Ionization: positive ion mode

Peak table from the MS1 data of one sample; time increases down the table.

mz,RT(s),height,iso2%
128.953,825,9.7e0,-
112.519,826,3.2e1,-
140.959,826,1.1e1,-
790.583,827,1.2e1,-
114.016,827,1.0e1,-
100.013,828,2.0e1,-
100.959,828,1.2e1,-
571.475,829,2.3e1,-
746.582,829,1.2e1,-
429.324,829,9.1e0,-
399.317,830,1.3e1,-
113.018,830,3.7e1,-
101.510,830,1.9e1,-
452.405,830,1.1e1,-
241.891,831,2.1e1,-
101.072,831,2.0e1,-
144.984,831,1.5e1,-
468.394,831,1.7e1,-
112.521,832,4.3e1,-
158.971,832,2.4e1,-
153.969,832,9.1e0,-
182.199,832,9.1e0,-
186.988,832,3.3e1,-
165.995,832,2.1e1,-
482.423,832,1.1e1,-
101.508,833,1.0e1,-
429.334,833,1.2e1,-
138.982,833,1.2e1,-
141.985,834,4.8e1,-
286.914,834,9.1e0,-
156.993,835,1.1e1,-
101.013,835,1.0e1,-
284.916,835,2.3e1,-
142.990,835,2.3e1,-
243.887,836,4.3e1,-
614.489,836,9.8e0,-
117.964,837,1.4e1,-
658.523,837,1.3e1,-
113.521,837,1.0e1,-
140.999,838,4.2e1,-
746.582,838,1.3e1,-
614.482,839,1.4e1,-
702.535,839,1.2e1,-
115.966,840,2.7e1,-
142.997,840,1.4e1,-
144.988,840,1.3e1,-
243.891,841,4.3e1,-
663.464,841,1.2e1,-
182.966,841,3.4e1,-
284.920,841,2.3e1,-
113.965,841,1.2e1,-
795.558,841,1.0e1,-
571.475,842,2.8e1,-
141.963,842,1.7e1,-
313.914,842,1.3e1,-
286.912,842,1.1e1,-
245.887,843,2.2e1,-
154.968,843,9.1e0,-
566.572,843,1.1e1,-
399.323,844,1.1e1,-
564.557,844,9.7e0,-
355.294,844,1.1e1,-
141.987,845,3.8e1,-
165.995,845,1.6e1,-
263.247,845,1.1e1,-
286.906,845,9.8e0,-
140.999,846,3.7e1,-
113.969,846,1.6e1,-
137.968,846,1.1e1,-
183.971,846,9.1e0,-
114.017,846,1.1e1,-
445.318,846,9.1e0,-
115.969,847,2.9e1,-
101.073,847,2.2e1,-
313.907,847,1.1e1,-
158.961,847,1.1e1,-
743.502,847,1.4e1,-
494.820,847,1.1e1,-
618.598,847,9.4e0,-
243.889,848,4.1e1,-
141.002,848,3.6e1,-
117.962,848,1.1e1,-
241.885,848,1.7e1,-
702.550,848,1.4e1,-
138.984,848,1.4e1,-
182.968,849,3.5e1,-
142.994,849,2.1e1,-
573.495,849,1.1e1,-
145.955,849,3.0e1,-
453.792,849,1.5e1,-
101.510,849,1.3e1,-
141.984,850,4.8e1,-
101.010,850,1.1e1,-
112.519,850,3.6e1,-
466.432,851,1.3e1,-
636.644,851,1.0e1,-
100.014,852,2.1e1,-
592.586,852,1.2e1,-
140.963,852,1.1e1,-
115.970,852,2.2e1,-
634.633,852,1.1e1,-
165.996,853,1.6e1,-
602.564,853,9.8e0,-
711.484,853,5.1e1,-
497.318,853,3.3e1,-
245.890,853,1.7e1,-
271.091,853,1.3e1,-
632.619,853,1.0e1,-
733.460,854,3.7e1,-
728.501,854,2.0e1,-
384.200,854,2.4e1,-
594.595,854,1.1e1,-
580.584,854,1.0e1,-
540.553,854,1.0e1,-
712.469,855,2.1e1,-
443.353,855,1.1e1,-
399.307,855,1.0e1,-
549.429,855,2.7e1,-
145.961,855,2.7e1,-
570.471,855,1.5e1,-
384.193,856,2.7e1,-
734.472,856,1.7e1,-
619.439,856,1.0e1,-
550.440,856,1.6e1,-
580.597,856,1.3e1,-
101.966,856,9.1e0,-
244.892,857,1.1e1,-
101.071,857,1.6e1,-
313.909,857,1.5e1,-
617.438,858,1.7e1,-
114.015,858,1.2e1,-
571.477,858,3.0e1,-
115.968,858,2.7e1,-
355.287,858,1.9e1,-
578.575,858,1.4e1,-
546.510,858,1.3e1,-
113.019,859,3.8e1,-
241.892,859,2.1e1,-
101.510,859,1.3e1,-
142.991,859,2.1e1,-
284.920,859,2.1e1,-
311.263,859,1.7e1,-
615.410,859,1.5e1,-
438.389,859,1.0e1,-
487.362,860,1.2e1,-
182.966,860,3.6e1,-
552.556,860,1.0e1,-
102.129,860,9.1e0,-
140.999,861,4.6e1,-
182.972,861,3.5e1,-
243.890,862,5.1e1,-
540.452,862,1.0e1,-
466.429,862,1.3e1,-
117.959,862,1.2e1,-
443.329,863,1.4e1,-
137.969,863,1.1e1,-
245.892,863,2.2e1,-
138.974,863,1.0e1,-
165.996,864,1.9e1,-
144.983,864,1.4e1,-
490.441,864,9.1e0,-
313.914,864,1.2e1,-
554.563,864,9.9e0,-
101.075,865,2.5e1,-
142.996,865,2.0e1,-
572.482,865,1.5e1,-
286.915,866,1.5e1,-
540.207,866,1.5e1,-
154.968,866,1.1e1,-
606.617,866,1.3e1,-
610.605,866,1.0e1,-
591.584,866,9.1e0,-
125.975,866,9.1e0,-
186.986,867,4.5e1,-
284.918,867,2.5e1,-
290.613,867,1.4e1,-
685.116,867,1.3e1,-
508.499,867,1.2e1,-
534.510,867,1.0e1,-
182.199,867,9.1e0,-
506.266,868,1.8e1,-
564.564,868,1.3e1,-
302.985,868,1.3e1,-
156.998,868,1.3e1,-
480.466,868,1.2e1,-
144.987,869,1.7e1,-
442.451,869,9.1e0,-
494.488,869,1.0e1,-
524.542,869,1.0e1,-
646.646,869,9.1e0,-
590.572,870,1.2e1,-
182.967,870,3.4e1,-
685.129,870,1.6e1,-
142.996,870,1.3e1,-
641.128,870,1.1e1,-
510.501,871,1.1e1,-
101.013,871,1.0e1,-
241.891,871,1.7e1,-
113.967,871,1.3e1,-
271.594,871,1.2e1,-
138.984,872,1.4e1,-
484.483,872,1.1e1,-
506.260,872,2.2e1,-
634.637,872,1.0e1,-
438.403,872,9.5e0,-
687.140,872,9.1e0,-
290.614,873,2.5e1,-
550.542,873,1.2e1,-
534.498,873,1.1e1,-
540.201,874,2.9e1,-
110.020,874,2.2e1,-
763.495,874,1.0e1,-
117.967,874,1.4e1,-
408.372,874,1.2e1,-
536.182,874,1.2e1,-
540.197,875,3.0e1,-
492.472,875,1.3e1,-
478.444,875,1.2e1,-
100.961,875,1.0e1,-
607.600,875,9.1e0,-
483.275,875,3.2e1,-
302.985,875,2.0e1,-
534.516,875,9.7e0,-
541.189,876,4.5e1,-
186.982,876,3.2e1,-
156.996,876,1.3e1,-
715.201,876,1.2e1,-
145.958,877,2.9e1,-
644.626,877,1.2e1,-
650.643,878,1.4e1,-
621.620,878,1.0e1,-
624.633,878,1.0e1,-
454.443,878,1.5e1,-
269.101,878,1.3e1,-
113.969,878,1.3e1,-
591.572,878,1.2e1,-
1023.472,878,9.1e0,-
594.595,879,1.4e1,-
641.133,879,1.3e1,-
595.607,879,1.1e1,-
541.196,879,4.4e1,-
639.139,879,2.8e1,-
245.887,879,2.4e1,-
606.623,879,1.4e1,-
641.118,879,1.4e1,-
546.507,880,1.2e1,-
609.613,880,1.1e1,-
483.273,880,3.5e1,-
284.924,880,2.4e1,-
508.491,880,1.8e1,-
674.667,880,1.2e1,-
573.509,880,1.2e1,-
648.647,880,1.1e1,-
638.666,880,1.0e1,-
141.988,881,4.4e1,-
271.097,881,3.7e1,-
186.987,881,2.7e1,-
537.200,881,2.1e1,-
291.611,881,1.6e1,-
504.460,881,1.3e1,-
644.611,881,1.0e1,-
270.607,882,1.7e1,-
483.282,882,4.1e1,-
550.547,882,1.5e1,-
520.499,882,1.4e1,-
534.504,882,1.3e1,-
660.673,882,1.0e1,-
592.581,883,2.0e1,-
286.909,883,1.5e1,-
114.016,883,1.1e1,-
182.968,883,3.0e1,-
144.985,883,2.2e1,-
165.993,883,1.9e1,-
634.624,883,1.2e1,-
554.565,884,1.9e1,-
480.463,884,1.7e1,-
685.141,884,1.6e1,-
641.127,884,1.3e1,-
624.653,884,9.4e0,-
571.481,885,2.5e1,-
521.238,885,1.0e1,-
271.101,885,3.4e1,-
508.497,885,1.7e1,-
538.539,885,1.6e1,-
552.548,885,1.5e1,-
636.635,885,1.3e1,-
664.661,885,1.1e1,-
313.914,885,9.1e0,-
449.270,886,2.0e1,-
540.554,886,1.5e1,-
539.551,886,1.1e1,-
778.549,886,9.1e0,-
562.539,886,1.7e1,-
536.521,886,1.7e1,-
540.205,887,2.6e1,-
618.612,887,1.6e1,-
456.460,887,1.1e1,-
619.607,887,1.0e1,-
241.894,887,2.2e1,-
452.432,887,1.2e1,-
558.513,887,1.1e1,-
113.521,887,9.1e0,-
571.488,888,2.6e1,-
592.583,888,1.9e1,-
550.542,888,1.8e1,-
634.646,888,1.3e1,-
556.474,888,1.1e1,-
137.966,888,9.1e0,-
245.890,888,2.8e1,-
483.279,888,2.5e1,-
536.531,888,1.8e1,-
618.599,888,1.6e1,-
546.503,888,1.4e1,-
117.962,888,1.2e1,-
241.888,889,1.9e1,-
534.515,889,1.6e1,-
313.917,889,1.3e1,-
284.920,889,2.4e1,-
554.573,889,1.6e1,-
537.203,889,1.5e1,-
466.445,889,1.5e1,-
642.599,889,1.1e1,-
100.958,889,1.1e1,-
586.526,889,1.0e1,-
539.530,889,9.1e0,-
639.124,890,2.0e1,-
573.500,890,1.9e1,-
158.967,890,1.5e1,-
620.628,890,1.4e1,-
532.502,890,1.4e1,-
581.590,890,1.3e1,-
591.574,890,1.2e1,-
448.256,891,4.1e1,-
610.634,891,1.8e1,-
302.986,891,1.8e1,-
482.469,891,1.6e1,-
286.911,891,1.5e1,-
338.351,891,1.4e1,-
664.687,891,1.2e1,-
595.611,891,1.1e1,-
715.209,891,1.0e1,-
600.542,891,9.6e0,-
541.196,891,4.4e1,-
110.020,891,2.2e1,-
566.568,891,2.2e1,-
144.986,891,2.0e1,-
453.782,891,1.3e1,-
145.960,892,3.2e1,-
496.490,892,2.9e1,-
540.566,892,1.8e1,-
380.343,892,1.2e1,-
553.569,892,1.0e1,-
674.661,892,1.0e1,-
568.585,892,1.5e1,-
626.579,892,1.2e1,-
536.190,892,9.1e0,-
282.288,893,4.3e1,-
101.074,893,3.4e1,-
634.635,893,2.6e1,-
508.492,893,2.3e1,-
314.281,893,2.0e1,-
138.982,893,1.5e1,-
546.511,893,1.2e1,-
142.992,893,2.3e1,-
580.583,893,2.2e1,-
555.600,893,1.0e1,-
571.482,894,2.7e1,-
142.996,894,2.7e1,-
616.585,894,1.9e1,-
526.540,894,1.8e1,-
597.623,894,1.3e1,-
371.279,894,1.0e1,-
688.685,894,9.1e0,-
539.206,894,4.1e1,-
485.295,894,2.0e1,-
604.604,894,1.6e1,-
602.576,894,1.6e1,-
154.975,894,1.1e1,-
544.491,894,1.0e1,-
452.416,894,1.0e1,-
245.883,895,3.9e1,-
539.193,895,3.7e1,-
507.274,895,3.2e1,-
467.290,895,2.5e1,-
520.501,895,1.9e1,-
618.613,895,1.8e1,-
481.461,895,1.6e1,-
537.199,895,1.1e1,-
137.972,895,1.0e1,-
144.986,896,3.7e1,-
554.571,896,2.3e1,-
632.619,896,2.0e1,-
532.488,896,2.0e1,-
156.996,896,1.6e1,-
641.130,896,1.4e1,-
609.610,896,1.3e1,-
223.996,896,3.3e1,-
538.546,896,2.2e1,-
524.527,896,2.0e1,-
608.629,896,1.7e1,-
